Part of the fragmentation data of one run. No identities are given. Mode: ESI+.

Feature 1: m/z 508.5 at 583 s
1) 159.0[56]
2) 188.1[56]
3) 204.0[62]
4) 214.1[52]
5) 232.1[62]
6) 235.1[56]
7) 256.3[50]
8) 278.2[59]
9) 284.3[49]
10) 307.2[54]
11) 346.8[60]
12) 371.2[76]
13) 374.1[55]
14) 403.2[55]
15) 439.1[104]
16) 465.2[48]
17) 493.6[55]
18) 505.3[54]
19) 506.4[48]
20) 506.6[68]
21) 508.6[1000]
22) 508.7[54]

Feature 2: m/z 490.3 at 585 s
1) 68.7[211]
2) 111.0[216]
3) 159.0[246]
4) 173.0[226]
5) 177.6[256]
6) 235.2[206]
7) 236.2[251]
8) 241.9[236]
9) 262.2[317]
10) 276.2[382]
11) 288.9[251]
12) 294.7[251]
13) 323.2[266]
14) 350.3[221]
15) 373.2[221]
16) 374.3[221]
17) 375.3[231]
18) 391.3[236]
19) 406.1[231]
20) 424.9[226]
21) 456.3[231]
22) 488.3[1000]

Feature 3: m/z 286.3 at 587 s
1) 99.0[64]
2) 112.9[58]
3) 139.1[61]
4) 146.1[67]
5) 204.0[76]
6) 231.2[66]
7) 251.5[104]
8) 284.2[83]
9) 284.3[147]
10) 286.3[1000]

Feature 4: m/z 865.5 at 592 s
1) 159.0[96]
2) 169.1[78]
3) 227.0[80]
4) 228.0[90]
5) 229.0[82]
6) 302.2[108]
7) 308.9[86]
8) 320.9[100]
9) 326.9[78]
10) 426.9[92]
11) 465.2[86]
12) 466.5[80]
13) 560.5[127]
14) 582.8[92]
15) 597.0[84]
16) 728.8[80]
17) 781.7[96]
18) 784.8[92]
19) 796.8[90]
20) 801.6[84]
21) 810.4[102]
22) 865.6[1000]

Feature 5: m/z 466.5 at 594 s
1) 191.0[48]
2) 217.2[36]
3) 218.0[47]
4) 226.9[38]
5) 235.1[42]
6) 235.1[46]
7) 242.3[34]
8) 253.1[57]
9) 340.2[63]
10) 385.2[40]
11) 399.0[41]
12) 409.2[39]
13) 422.3[36]
14) 454.6[40]
15) 466.3[53]
16) 466.3[80]
17) 466.4[48]
18) 466.5[1000]
19) 466.8[92]

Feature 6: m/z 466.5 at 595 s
1) 135.0[42]
2) 156.4[48]
3) 159.0[58]
4) 181.1[44]
5) 186.9[48]
6) 197.2[48]
7) 197.2[65]
8) 214.3[54]
9) 241.2[41]
10) 242.3[44]
11) 251.2[41]
12) 266.0[48]
13) 294.6[45]
14) 362.9[48]
15) 429.3[57]
16) 463.3[54]
17) 463.8[59]
18) 464.7[42]
19) 466.3[141]
20) 466.5[1000]
21) 466.7[61]
22) 466.8[64]

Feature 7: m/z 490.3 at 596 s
1) 64.4[268]
2) 214.2[330]
3) 216.1[251]
4) 230.0[246]
5) 262.2[508]
6) 263.2[229]
7) 270.3[246]
8) 288.9[341]
9) 292.3[274]
10) 306.3[324]
11) 311.1[268]
12) 322.2[296]
13) 337.3[229]
14) 376.3[235]
15) 391.3[229]
16) 441.3[235]
17) 448.4[262]
18) 458.7[324]
19) 473.2[235]
20) 488.3[1000]
21) 490.3[274]
22) 490.5[346]

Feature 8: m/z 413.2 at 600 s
1) 109.1[70]
2) 214.3[64]
3) 216.1[70]
4) 223.2[75]
5) 280.9[58]
6) 286.4[66]
7) 301.1[61]
8) 312.3[57]
9) 332.0[67]
10) 335.1[66]
11) 360.3[66]
12) 360.3[75]
13) 371.2[61]
14) 377.4[60]
15) 410.5[213]
16) 410.5[66]
17) 411.3[78]
18) 411.5[355]
19) 413.2[64]
20) 413.3[1000]
21) 413.3[153]
22) 413.5[66]

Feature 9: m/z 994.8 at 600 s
1) 198.0[49]
2) 227.0[113]
3) 228.0[51]
4) 242.9[53]
5) 243.9[62]
6) 323.2[47]
7) 388.8[51]
8) 455.2[48]
9) 455.8[47]
10) 468.8[56]
11) 508.6[52]
12) 522.5[54]
13) 522.6[1000]
14) 523.6[512]
15) 524.6[221]
16) 589.4[54]
17) 618.9[49]
18) 634.9[69]
19) 680.7[47]
20) 731.1[53]
21) 885.5[47]
22) 994.9[140]

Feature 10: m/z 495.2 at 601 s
1) 184.9[12]
2) 227.0[73]
3) 240.3[10]
4) 242.3[39]
5) 243.3[10]
6) 270.3[23]
7) 271.3[12]
8) 294.9[11]
9) 306.1[13]
10) 381.8[11]
11) 414.5[11]
12) 462.3[10]
13) 479.7[11]
14) 492.6[26]
15) 493.2[11]
16) 493.3[11]
17) 493.5[21]
18) 495.1[13]
19) 495.1[14]
20) 495.3[1000]
21) 495.4[12]
22) 495.6[626]

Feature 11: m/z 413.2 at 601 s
1) 109.1[176]
2) 123.1[55]
3) 252.9[66]
4) 291.2[78]
5) 301.1[144]
6) 310.3[61]
7) 343.1[72]
8) 347.2[73]
9) 361.2[67]
10) 371.2[63]
11) 378.7[57]
12) 393.4[97]
13) 394.4[58]
14) 400.2[58]
15) 410.3[63]
16) 410.5[108]
17) 410.5[69]
18) 411.3[69]
19) 411.5[70]
20) 413.3[1000]
21) 413.4[78]
22) 413.4[67]

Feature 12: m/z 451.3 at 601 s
1) 98.4[53]
2) 192.1[48]
3) 235.1[49]
4) 235.2[59]
5) 238.5[62]
6) 241.2[50]
7) 242.9[54]
8) 252.9[52]
9) 267.1[46]
10) 339.1[52]
11) 405.2[46]
12) 413.3[186]
13) 414.3[156]
14) 419.2[52]
15) 433.9[58]
16) 434.4[57]
17) 445.4[92]
18) 446.2[54]
19) 449.1[55]
20) 449.3[52]
21) 451.2[53]
22) 451.4[1000]

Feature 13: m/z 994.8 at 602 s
1) 177.4[60]
2) 227.0[267]
3) 284.9[89]
4) 379.9[60]
5) 396.2[72]
6) 439.2[60]
7) 466.2[74]
8) 493.5[72]
9) 499.9[61]
10) 520.6[66]
11) 521.0[64]
12) 522.2[80]
13) 522.6[1000]
14) 523.6[439]
15) 524.6[134]
16) 536.6[68]
17) 545.2[64]
18) 566.9[60]
19) 882.5[64]
20) 922.8[68]
21) 947.8[64]
22) 994.9[66]

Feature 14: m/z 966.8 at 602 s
1) 226.7[64]
2) 227.0[132]
3) 228.0[60]
4) 249.1[65]
5) 288.9[99]
6) 308.8[59]
7) 340.3[82]
8) 349.9[64]
9) 372.1[76]
10) 430.9[77]
11) 473.3[63]
12) 492.5[83]
13) 494.6[1000]
14) 495.3[188]
15) 495.6[371]
16) 496.6[82]
17) 561.2[60]
18) 594.0[87]
19) 616.8[67]
20) 671.2[77]
21) 754.7[61]
22) 966.9[92]

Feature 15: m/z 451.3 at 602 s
1) 123.0[45]
2) 133.1[45]
3) 135.1[56]
4) 227.8[47]
5) 268.2[44]
6) 268.9[47]
7) 297.2[41]
8) 344.0[48]
9) 351.4[53]
10) 353.8[41]
11) 371.2[45]
12) 385.2[50]
13) 413.3[268]
14) 414.3[106]
15) 420.6[45]
16) 448.3[62]
17) 448.8[40]
18) 449.4[49]
19) 449.5[43]
20) 451.2[47]
21) 451.4[1000]
22) 451.5[44]

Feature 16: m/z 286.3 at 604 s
1) 97.1[38]
2) 105.1[26]
3) 109.4[28]
4) 137.4[27]
5) 150.5[31]
6) 166.0[27]
7) 167.4[25]
8) 176.1[23]
9) 176.1[26]
10) 184.9[34]
11) 222.0[27]
12) 245.9[24]
13) 261.1[29]
14) 261.8[29]
15) 264.1[30]
16) 266.3[53]
17) 268.3[26]
18) 277.1[28]
19) 284.2[24]
20) 284.2[41]
21) 284.3[1000]
22) 286.3[540]

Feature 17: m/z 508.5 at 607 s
1) 117.1[47]
2) 208.8[43]
3) 226.9[44]
4) 248.9[39]
5) 252.9[38]
6) 255.3[44]
7) 256.3[35]
8) 301.2[41]
9) 306.9[76]
10) 346.8[35]
11) 441.1[36]
12) 444.6[38]
13) 448.9[41]
14) 455.5[50]
15) 471.6[60]
16) 492.6[36]
17) 505.1[34]
18) 506.3[36]
19) 506.4[36]
20) 506.6[45]
21) 508.4[34]
22) 508.6[1000]

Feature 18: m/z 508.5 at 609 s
1) 167.1[36]
2) 179.2[32]
3) 227.0[31]
4) 243.3[30]
5) 254.3[34]
6) 256.3[109]
7) 256.3[29]
8) 260.1[30]
9) 262.9[30]
10) 270.3[29]
11) 276.2[30]
12) 283.2[32]
13) 284.3[54]
14) 346.8[32]
15) 439.1[45]
16) 469.8[34]
17) 486.1[36]
18) 505.3[30]
19) 506.3[39]
20) 506.6[49]
21) 508.4[36]
22) 508.6[1000]

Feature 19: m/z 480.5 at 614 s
1) 62.9[41]
2) 76.8[34]
3) 138.9[40]
4) 144.1[38]
5) 159.0[31]
6) 170.2[41]
7) 243.3[31]
8) 243.3[40]
9) 245.1[47]
10) 256.3[33]
11) 284.3[34]
12) 343.1[35]
13) 368.8[34]
14) 374.2[46]
15) 385.2[33]
16) 410.5[34]
17) 458.3[37]
18) 477.4[43]
19) 478.1[32]
20) 480.4[35]
21) 480.5[33]
22) 480.5[1000]

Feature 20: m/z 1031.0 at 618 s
1) 159.0[81]
2) 167.1[92]
3) 201.0[73]
4) 227.0[242]
5) 243.9[71]
6) 325.2[68]
7) 362.9[68]
8) 409.6[77]
9) 416.1[79]
10) 437.1[81]
11) 481.6[73]
12) 494.6[302]
13) 520.6[77]
14) 522.6[1000]
15) 523.6[293]
16) 523.7[81]
17) 524.6[134]
18) 576.3[93]
19) 607.5[81]
20) 760.8[71]
21) 895.0[86]
22) 1003.5[77]

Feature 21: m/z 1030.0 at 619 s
1) 159.0[135]
2) 200.8[94]
3) 226.9[154]
4) 322.5[78]
5) 353.1[68]
6) 355.3[76]
7) 447.9[79]
8) 494.6[129]
9) 495.6[143]
10) 501.9[89]
11) 521.5[73]
12) 521.6[73]
13) 522.6[1000]
14) 523.6[303]
15) 524.6[151]
16) 534.6[65]
17) 550.8[83]
18) 591.5[75]
19) 659.5[67]
20) 838.8[67]
21) 873.9[100]
22) 895.3[79]

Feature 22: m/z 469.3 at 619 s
1) 179.1[49]
2) 199.0[60]
3) 253.1[49]
4) 254.1[60]
5) 264.9[52]
6) 266.0[60]
7) 319.6[57]
8) 349.2[54]
9) 349.3[75]
10) 350.8[55]
11) 398.8[50]
12) 418.8[48]
13) 427.2[58]
14) 465.5[55]
15) 466.3[74]
16) 466.5[515]
17) 466.8[156]
18) 467.3[55]
19) 467.5[298]
20) 469.3[52]
21) 469.3[55]
22) 469.4[1000]

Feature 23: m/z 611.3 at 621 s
1) 81.8[31]
2) 88.9[30]
3) 175.1[31]
4) 201.0[48]
5) 227.0[67]
6) 231.2[27]
7) 244.0[30]
8) 301.2[33]
9) 339.4[29]
10) 345.2[33]
11) 385.2[30]
12) 404.9[28]
13) 407.9[28]
14) 437.2[41]
15) 440.2[28]
16) 472.9[32]
17) 567.1[30]
18) 591.5[28]
19) 608.7[28]
20) 609.3[28]
21) 611.4[30]
22) 611.4[1000]

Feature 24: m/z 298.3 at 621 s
1) 182.9[84]
2) 184.9[133]
3) 185.9[67]
4) 250.9[64]
5) 251.0[97]
6) 252.9[84]
7) 258.3[71]
8) 273.2[93]
9) 298.3[1000]
10) 298.4[66]

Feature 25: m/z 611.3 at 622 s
1) 159.0[116]
2) 214.2[32]
3) 252.9[34]
4) 272.7[32]
5) 283.3[29]
6) 294.3[32]
7) 336.9[32]
8) 448.9[32]
9) 472.9[44]
10) 498.9[30]
11) 540.5[30]
12) 540.9[37]
13) 544.3[32]
14) 570.0[37]
15) 576.5[31]
16) 577.9[30]
17) 600.4[30]
18) 608.9[108]
19) 609.4[37]
20) 609.8[37]
21) 611.4[1000]
22) 611.5[44]

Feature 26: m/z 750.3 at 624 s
1) 61.3[29]
2) 109.1[29]
3) 227.0[117]
4) 251.0[32]
5) 311.9[29]
6) 315.1[47]
7) 379.9[35]
8) 414.9[42]
9) 461.3[32]
10) 494.6[64]
11) 611.4[47]
12) 653.3[53]
13) 693.3[74]
14) 696.3[50]
15) 709.4[1000]
16) 710.4[535]
17) 711.4[574]
18) 712.4[200]
19) 746.8[53]
20) 747.6[38]
21) 747.9[150]
22) 748.6[30]

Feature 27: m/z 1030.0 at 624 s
1) 96.1[60]
2) 226.9[153]
3) 362.9[69]
4) 403.5[50]
5) 430.9[86]
6) 468.8[50]
7) 479.3[52]
8) 494.4[50]
9) 494.6[103]
10) 495.6[56]
11) 520.6[70]
12) 522.6[1000]
13) 523.5[53]
14) 523.6[219]
15) 524.6[107]
16) 524.8[52]
17) 572.9[52]
18) 619.8[50]
19) 643.1[63]
20) 813.0[51]
21) 844.8[52]
22) 871.9[59]

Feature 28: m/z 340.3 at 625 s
1) 102.3[28]
2) 108.3[28]
3) 116.1[30]
4) 134.0[34]
5) 134.9[25]
6) 162.9[37]
7) 163.1[36]
8) 203.3[33]
9) 224.1[25]
10) 225.5[41]
11) 231.0[29]
12) 257.6[30]
13) 270.3[42]
14) 278.1[26]
15) 284.3[26]
16) 303.3[27]
17) 312.2[32]
18) 340.3[26]
19) 340.3[65]
20) 340.4[1000]
21) 340.5[27]
22) 340.7[36]

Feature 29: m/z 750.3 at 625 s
1) 105.0[31]
2) 227.0[71]
3) 262.9[35]
4) 388.2[31]
5) 494.6[80]
6) 522.6[43]
7) 631.4[40]
8) 653.3[35]
9) 693.3[59]
10) 694.4[140]
11) 695.3[38]
12) 709.4[1000]
13) 710.4[497]
14) 711.4[456]
15) 711.9[34]
16) 712.4[166]
17) 713.4[71]
18) 746.8[76]
19) 747.6[36]
20) 747.8[40]
21) 747.9[38]
22) 748.6[34]

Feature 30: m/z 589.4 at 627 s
1) 156.1[70]
2) 188.1[41]
3) 201.8[55]
4) 296.3[40]
5) 298.8[36]
6) 338.2[40]
7) 388.9[39]
8) 389.8[38]
9) 399.3[40]
10) 404.3[36]
11) 439.2[41]
12) 456.9[38]
13) 463.3[51]
14) 490.5[37]
15) 516.0[44]
16) 521.8[44]
17) 522.9[39]
18) 525.4[49]
19) 586.4[42]
20) 587.4[96]
21) 587.5[57]
22) 589.4[1000]

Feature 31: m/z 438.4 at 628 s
1) 62.9[19]
2) 198.0[23]
3) 214.3[50]
4) 229.3[20]
5) 253.9[22]
6) 266.6[29]
7) 293.1[24]
8) 302.0[18]
9) 305.2[20]
10) 338.2[23]
11) 349.8[20]
12) 355.0[21]
13) 360.4[27]
14) 371.2[45]
15) 372.8[23]
16) 373.9[30]
17) 375.2[21]
18) 396.1[19]
19) 403.2[27]
20) 404.3[19]
21) 436.3[18]
22) 438.5[1000]

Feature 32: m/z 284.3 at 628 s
1) 59.2[47]
2) 89.8[49]
3) 98.1[49]
4) 99.1[41]
5) 119.5[49]
6) 151.0[47]
7) 187.1[48]
8) 201.6[61]
9) 217.0[48]
10) 233.1[45]
11) 247.2[48]
12) 265.2[59]
13) 266.3[40]
14) 282.3[47]
15) 282.7[51]
16) 284.3[1000]
17) 284.3[115]

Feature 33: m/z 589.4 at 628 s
1) 55.1[52]
2) 111.0[55]
3) 156.1[88]
4) 175.1[50]
5) 184.9[97]
6) 186.1[78]
7) 188.1[52]
8) 226.9[55]
9) 252.9[65]
10) 335.2[56]
11) 337.2[57]
12) 381.9[62]
13) 388.9[124]
14) 434.7[60]
15) 463.3[61]
16) 524.8[53]
17) 553.5[55]
18) 554.9[72]
19) 587.4[78]
20) 589.4[125]
21) 589.4[1000]
22) 589.5[53]

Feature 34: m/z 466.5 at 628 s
1) 182.9[89]
2) 184.9[119]
3) 227.0[126]
4) 237.1[72]
5) 271.0[76]
6) 305.0[66]
7) 351.2[82]
8) 383.1[74]
9) 425.1[91]
10) 426.4[72]
11) 430.9[79]
12) 443.4[62]
13) 463.3[57]
14) 464.3[89]
15) 464.5[74]
16) 466.2[62]
17) 466.3[87]
18) 466.5[1000]
19) 466.8[77]

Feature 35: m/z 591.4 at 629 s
1) 156.1[76]
2) 159.0[61]
3) 171.1[68]
4) 181.1[55]
5) 199.1[50]
6) 244.1[55]
7) 250.9[50]
8) 252.9[86]
9) 351.1[46]
10) 352.9[44]
11) 378.2[46]
12) 388.9[51]
13) 413.2[46]
14) 453.6[45]
15) 464.3[43]
16) 482.8[43]
17) 494.6[67]
18) 495.6[48]
19) 505.4[52]
20) 589.4[1000]
21) 591.4[93]
22) 591.5[490]

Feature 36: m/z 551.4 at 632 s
1) 159.0[168]
2) 207.1[212]
3) 251.1[196]
4) 270.3[192]
5) 353.2[196]
6) 362.9[180]
7) 413.2[168]
8) 424.9[156]
9) 447.3[164]
10) 465.5[160]
11) 488.1[168]
12) 508.5[268]
13) 509.5[160]
14) 518.3[212]
15) 519.4[176]
16) 548.6[176]
17) 549.4[168]
18) 551.0[172]
19) 551.4[204]
20) 551.5[1000]
21) 551.6[516]
22) 551.8[160]

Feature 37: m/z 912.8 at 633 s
1) 159.0[90]
2) 226.9[229]
3) 288.9[82]
4) 313.8[99]
5) 328.2[80]
6) 362.9[74]
7) 430.9[86]
8) 438.5[82]
9) 453.3[76]
10) 494.6[1000]
11) 495.6[313]
12) 496.6[149]
13) 498.3[97]
14) 514.8[76]
15) 518.8[90]
16) 522.6[170]
17) 609.9[80]
18) 634.9[80]
19) 777.8[76]
20) 910.6[122]
21) 910.7[189]
22) 912.7[99]

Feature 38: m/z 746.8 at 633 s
1) 159.0[35]
2) 198.9[34]
3) 227.0[111]
4) 229.0[32]
5) 293.0[33]
6) 295.9[32]
7) 320.9[36]
8) 371.2[31]
9) 444.9[32]
10) 494.6[52]
11) 508.6[45]
12) 540.9[33]
13) 571.3[32]
14) 615.9[30]
15) 677.5[32]
16) 693.4[98]
17) 707.3[38]
18) 709.4[1000]
19) 710.4[224]
20) 711.4[139]
21) 727.4[33]
22) 746.9[170]

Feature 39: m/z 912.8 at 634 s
1) 107.0[81]
2) 159.0[105]
3) 197.8[96]
4) 226.9[353]
5) 252.9[81]
6) 267.9[92]
7) 357.1[81]
8) 369.2[99]
9) 408.4[101]
10) 439.1[121]
11) 472.9[116]
12) 494.6[1000]
13) 495.6[381]
14) 496.6[112]
15) 498.9[83]
16) 634.9[114]
17) 676.9[85]
18) 784.9[88]
19) 867.7[96]
20) 909.6[112]
21) 909.7[110]
22) 912.6[123]

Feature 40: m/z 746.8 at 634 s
1) 184.9[32]
2) 200.9[32]
3) 227.0[74]
4) 325.3[32]
5) 374.9[32]
6) 439.5[35]
7) 506.4[28]
8) 568.8[29]
9) 578.8[32]
10) 611.9[29]
11) 693.3[45]
12) 704.4[30]
13) 709.0[69]
14) 709.4[1000]
15) 709.5[29]
16) 709.7[30]
17) 710.4[317]
18) 711.4[76]
19) 744.8[36]
20) 746.5[33]
21) 746.6[35]
22) 746.8[117]

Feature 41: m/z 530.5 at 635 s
1) 47.8[59]
2) 63.7[50]
3) 133.1[52]
4) 159.0[54]
5) 178.1[58]
6) 200.9[46]
7) 227.0[262]
8) 227.0[49]
9) 269.1[50]
10) 288.3[49]
11) 319.1[49]
12) 327.1[54]
13) 350.9[46]
14) 399.4[50]
15) 434.8[53]
16) 450.8[50]
17) 473.3[52]
18) 527.4[54]
19) 528.4[55]
20) 528.5[94]
21) 530.4[48]
22) 530.5[1000]

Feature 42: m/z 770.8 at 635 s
1) 52.4[112]
2) 92.7[100]
3) 143.9[100]
4) 159.0[356]
5) 227.0[1000]
6) 228.0[94]
7) 236.1[90]
8) 362.9[267]
9) 430.9[303]
10) 431.9[112]
11) 490.4[116]
12) 492.8[116]
13) 494.1[94]
14) 494.6[159]
15) 498.9[175]
16) 499.9[157]
17) 564.8[102]
18) 566.9[171]
19) 616.5[92]
20) 634.9[141]
21) 702.9[169]
22) 770.8[110]

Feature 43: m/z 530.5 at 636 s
1) 132.5[31]
2) 159.0[60]
3) 227.0[148]
4) 229.1[37]
5) 250.2[36]
6) 272.1[35]
7) 284.8[37]
8) 303.3[40]
9) 352.4[36]
10) 362.9[57]
11) 394.8[33]
12) 395.2[43]
13) 451.8[31]
14) 452.1[31]
15) 460.0[34]
16) 469.2[31]
17) 479.3[37]
18) 482.1[39]
19) 521.8[35]
20) 521.9[31]
21) 530.3[37]
22) 530.5[1000]

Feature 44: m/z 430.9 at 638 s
1) 88.1[67]
2) 91.0[92]
3) 135.1[109]
4) 137.8[59]
5) 159.0[271]
6) 165.6[61]
7) 177.0[59]
8) 179.4[67]
9) 195.7[76]
10) 227.0[1000]
11) 228.0[136]
12) 229.0[65]
13) 297.0[89]
14) 302.1[59]
15) 312.3[57]
16) 313.3[61]
17) 329.3[73]
18) 362.9[107]
19) 428.2[177]
20) 428.3[62]
21) 429.2[68]
22) 431.2[68]

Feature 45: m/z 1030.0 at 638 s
1) 91.0[48]
2) 221.1[36]
3) 227.0[99]
4) 229.0[40]
5) 242.9[34]
6) 257.1[32]
7) 488.0[32]
8) 494.6[115]
9) 507.2[46]
10) 522.6[1000]
11) 522.8[42]
12) 523.6[392]
13) 524.6[119]
14) 582.8[40]
15) 591.5[34]
16) 592.5[42]
17) 692.8[52]
18) 760.8[36]
19) 796.8[41]
20) 900.8[39]
21) 966.9[38]
22) 1026.7[40]

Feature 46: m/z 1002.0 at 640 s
1) 159.0[22]
2) 227.0[191]
3) 266.0[23]
4) 306.9[21]
5) 362.9[31]
6) 430.9[31]
7) 456.8[26]
8) 493.5[24]
9) 494.4[26]
10) 494.6[1000]
11) 494.6[32]
12) 495.6[329]
13) 495.7[26]
14) 496.6[78]
15) 522.6[31]
16) 523.6[25]
17) 524.8[58]
18) 556.9[22]
19) 592.8[26]
20) 662.8[23]
21) 685.8[20]

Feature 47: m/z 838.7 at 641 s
1) 78.1[81]
2) 159.0[324]
3) 161.4[78]
4) 227.0[1000]
5) 228.0[209]
6) 256.8[78]
7) 314.9[78]
8) 362.9[229]
9) 430.9[149]
10) 451.3[75]
11) 456.8[102]
12) 495.6[78]
13) 566.9[362]
14) 583.8[81]
15) 634.9[81]
16) 699.5[78]
17) 702.9[289]
18) 770.9[115]
19) 771.5[92]
20) 782.8[71]
21) 835.6[127]
22) 836.6[85]

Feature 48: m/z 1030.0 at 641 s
1) 102.3[43]
2) 201.0[63]
3) 226.9[92]
4) 251.2[35]
5) 305.1[40]
6) 306.9[38]
7) 352.9[40]
8) 362.9[51]
9) 430.9[35]
10) 441.2[43]
11) 494.2[35]
12) 494.6[128]
13) 522.6[1000]
14) 523.6[448]
15) 524.6[188]
16) 578.5[38]
17) 719.9[40]
18) 725.1[36]
19) 818.3[49]
20) 818.8[35]
21) 965.3[38]
22) 1027.6[40]

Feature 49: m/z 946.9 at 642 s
1) 150.8[83]
2) 227.0[229]
3) 247.2[82]
4) 259.1[82]
5) 294.9[83]
6) 335.9[89]
7) 336.9[82]
8) 337.8[92]
9) 438.5[1000]
10) 439.5[227]
11) 441.3[234]
12) 443.3[85]
13) 472.9[110]
14) 473.8[87]
15) 495.6[105]
16) 523.6[82]
17) 524.6[107]
18) 579.2[85]
19) 646.8[83]
20) 673.3[92]
21) 676.9[126]
22) 775.3[91]

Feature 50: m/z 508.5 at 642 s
1) 144.1[19]
2) 191.8[18]
3) 210.1[18]
4) 227.0[26]
5) 238.9[20]
6) 256.3[71]
7) 256.3[36]
8) 270.3[25]
9) 284.3[68]
10) 284.3[22]
11) 341.4[20]
12) 362.9[19]
13) 371.2[56]
14) 418.4[17]
15) 441.3[24]
16) 456.2[20]
17) 471.8[18]
18) 506.6[74]
19) 508.2[21]
20) 508.5[32]
21) 508.5[1000]
22) 508.6[500]

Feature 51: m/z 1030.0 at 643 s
1) 159.0[48]
2) 186.4[41]
3) 201.0[50]
4) 226.9[62]
5) 229.0[44]
6) 242.9[77]
7) 263.5[40]
8) 295.2[44]
9) 356.9[40]
10) 420.9[46]
11) 430.9[63]
12) 439.2[41]
13) 488.9[43]
14) 494.6[140]
15) 521.6[46]
16) 522.5[42]
17) 522.6[1000]
18) 523.6[460]
19) 524.6[125]
20) 591.5[45]
21) 623.3[49]
22) 1014.6[49]

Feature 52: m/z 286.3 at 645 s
1) 103.6[50]
2) 105.0[53]
3) 121.1[67]
4) 208.2[64]
5) 216.9[60]
6) 220.9[45]
7) 226.1[50]
8) 243.9[54]
9) 261.9[63]
10) 268.3[47]
11) 268.3[78]
12) 269.3[59]
13) 271.7[62]
14) 284.3[331]
15) 284.3[135]
16) 286.1[49]
17) 286.3[1000]

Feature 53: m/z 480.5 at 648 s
1) 128.6[56]
2) 166.0[37]
3) 225.7[41]
4) 228.2[40]
5) 241.9[46]
6) 242.3[39]
7) 303.6[37]
8) 317.8[37]
9) 343.2[42]
10) 346.8[40]
11) 347.7[40]
12) 364.9[36]
13) 371.2[45]
14) 374.0[36]
15) 406.4[35]
16) 441.3[67]
17) 441.9[43]
18) 442.3[44]
19) 459.0[43]
20) 478.5[60]
21) 480.5[1000]

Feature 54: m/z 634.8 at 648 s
1) 159.0[324]
2) 205.2[105]
3) 226.9[1000]
4) 228.0[144]
5) 237.1[98]
6) 294.9[142]
7) 356.7[105]
8) 360.1[98]
9) 362.9[604]
10) 364.9[125]
11) 401.3[186]
12) 417.3[232]
13) 418.3[105]
14) 430.9[391]
15) 431.9[100]
16) 498.9[249]
17) 589.4[98]
18) 620.7[132]
19) 632.4[142]
20) 632.6[109]
21) 634.4[247]
22) 634.7[100]

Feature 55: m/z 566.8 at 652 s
1) 159.0[496]
2) 196.8[87]
3) 203.0[129]
4) 227.0[1000]
5) 288.9[124]
6) 291.2[95]
7) 294.9[182]
8) 296.3[89]
9) 355.2[89]
10) 362.9[926]
11) 363.9[143]
12) 365.0[110]
13) 394.0[95]
14) 430.9[458]
15) 431.9[158]
16) 466.5[89]
17) 474.9[99]
18) 498.9[120]
19) 520.6[143]
20) 564.6[139]
21) 564.7[108]
22) 566.9[150]

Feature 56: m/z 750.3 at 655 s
1) 158.0[93]
2) 227.0[137]
3) 227.0[80]
4) 240.8[93]
5) 325.1[77]
6) 362.9[113]
7) 430.9[177]
8) 494.6[140]
9) 653.3[77]
10) 693.3[124]
11) 695.3[100]
12) 708.7[86]
13) 709.4[1000]
14) 710.4[531]
15) 711.4[447]
16) 712.4[338]
17) 738.2[83]
18) 746.8[278]
19) 747.6[107]
20) 747.8[410]
21) 748.5[108]
22) 748.6[105]

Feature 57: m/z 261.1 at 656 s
1) 113.1[74]
2) 135.0[62]
3) 140.1[90]
4) 162.1[65]
5) 175.2[67]
6) 176.5[92]
7) 179.0[105]
8) 181.0[55]
9) 182.0[67]
10) 245.7[64]
11) 258.3[76]
12) 259.1[58]
13) 259.1[52]
14) 259.3[114]
15) 261.0[76]
16) 261.1[1000]

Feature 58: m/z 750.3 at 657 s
1) 159.0[170]
2) 193.1[94]
3) 227.0[162]
4) 243.9[138]
5) 262.9[92]
6) 362.9[94]
7) 494.6[125]
8) 495.6[129]
9) 515.9[90]
10) 646.5[94]
11) 655.3[96]
12) 693.3[122]
13) 696.3[114]
14) 709.4[1000]
15) 710.4[310]
16) 711.4[332]
17) 712.4[419]
18) 713.4[131]
19) 746.8[387]
20) 747.6[260]
21) 747.9[216]
22) 750.5[102]

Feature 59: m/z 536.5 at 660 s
1) 138.1[81]
2) 150.9[90]
3) 159.0[86]
4) 219.9[93]
5) 264.9[88]
6) 266.3[95]
7) 284.3[137]
8) 372.2[86]
9) 381.8[92]
10) 389.8[92]
11) 452.8[103]
12) 453.8[93]
13) 492.6[84]
14) 493.6[95]
15) 494.6[88]
16) 533.3[86]
17) 533.4[101]
18) 533.5[103]
19) 533.8[81]
20) 534.3[82]
21) 536.5[97]
22) 536.6[1000]

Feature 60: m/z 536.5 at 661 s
1) 120.3[92]
2) 175.0[79]
3) 184.9[79]
4) 221.1[100]
5) 227.0[90]
6) 240.3[163]
7) 264.3[83]
8) 269.0[79]
9) 284.3[167]
10) 288.3[86]
11) 381.4[110]
12) 441.3[79]
13) 482.8[88]
14) 489.8[79]
15) 494.6[86]
16) 520.5[96]
17) 533.3[86]
18) 533.5[118]
19) 534.6[220]
20) 534.6[92]
21) 536.3[124]
22) 536.6[1000]

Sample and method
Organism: Cyanobacteria
Instrument: maXis
Preparation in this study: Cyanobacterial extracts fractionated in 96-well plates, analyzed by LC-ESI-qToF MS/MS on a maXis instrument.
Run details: method: LC-ESI-qToF MS/MS, maXis
Dataset: Cyanobacteria
MassIVE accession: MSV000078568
